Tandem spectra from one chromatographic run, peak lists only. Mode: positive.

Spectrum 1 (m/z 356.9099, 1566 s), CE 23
(224.0294, 88%) | (201.0710, 100%) | (177.9187, 94%)

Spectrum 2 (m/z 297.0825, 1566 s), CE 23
(183.2149, 94%) | (183.0226, 95%) | (121.1602, 90%) |
(89.9123, 100%)

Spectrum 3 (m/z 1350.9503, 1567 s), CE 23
(1037.8470, 85%) | (1003.5602, 90%) | (708.3173, 76%) |
(471.4515, 100%) | (440.3443, 74%)

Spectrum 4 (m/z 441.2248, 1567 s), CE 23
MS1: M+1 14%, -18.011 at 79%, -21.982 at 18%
(441.2242, 100%) | (246.8467, 4%) | (222.1491, 5%) |
(218.1967, 6%) | (179.8606, 5%)

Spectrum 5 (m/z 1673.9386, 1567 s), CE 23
(1218.3308, 100%) | (846.4780, 85%) | (630.4141, 76%) |
(170.0649, 72%) | (168.9876, 75%)

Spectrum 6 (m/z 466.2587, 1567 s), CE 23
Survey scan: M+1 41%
(293.8691, 90%) | (268.2373, 86%) | (184.1190, 89%) |
(76.9279, 90%) | (74.8787, 94%) | (66.0698, 100%) |
(63.0545, 85%)

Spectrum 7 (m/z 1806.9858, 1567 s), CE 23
(1085.6847, 98%) | (1075.5471, 94%) | (1034.0645, 90%) |
(1005.6569, 83%) | (830.0750, 100%) | (477.4943, 88%) |
(373.2262, 92%) | (346.2900, 95%) | (259.7391, 83%) |
(217.2772, 78%) | (205.0721, 77%) | (159.6497, 82%)

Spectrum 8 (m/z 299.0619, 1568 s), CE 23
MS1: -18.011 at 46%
(299.0621, 100%) | (287.0404, 57%) | (206.1236, 60%) |
(184.0666, 63%) | (183.9057, 58%)

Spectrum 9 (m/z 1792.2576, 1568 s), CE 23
(881.6293, 81%) | (648.8032, 69%) | (390.7413, 68%) |
(376.0142, 70%) | (318.3191, 68%) | (228.9389, 75%) |
(202.0657, 100%) | (194.4023, 62%) | (178.6693, 67%) |
(163.5755, 85%) | (152.0818, 82%)

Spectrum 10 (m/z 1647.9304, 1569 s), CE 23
(1355.3193, 79%) | (929.4465, 77%) | (843.4121, 100%) |
(767.6209, 89%) | (762.5012, 79%) | (507.8892, 64%) |
(457.7478, 79%) | (298.6500, 76%) | (286.5984, 75%) |
(183.8864, 78%) | (183.7312, 75%) | (158.0870, 73%)

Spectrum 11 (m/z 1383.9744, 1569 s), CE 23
(925.6175, 54%) | (828.4100, 55%) | (798.3098, 54%) |
(779.0692, 60%) | (646.1432, 52%) | (471.9159, 58%) |
(202.0887, 100%) | (159.1146, 57%)

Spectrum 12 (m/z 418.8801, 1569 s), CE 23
(350.8935, 78%) | (203.0712, 57%) | (202.0656, 100%) |
(126.8338, 53%)

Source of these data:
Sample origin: Homo sapiens
Instrument: Thermo Orbitrap Exploris 240
Time: 48 hours post infection
Material: cultured fibroblast cells
Strain: HFF-hTERT fibroblasts
Treatment: mock infection
This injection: infection status: Uninfected; sample source: Primary human fibroblast cells (HFF)
Title: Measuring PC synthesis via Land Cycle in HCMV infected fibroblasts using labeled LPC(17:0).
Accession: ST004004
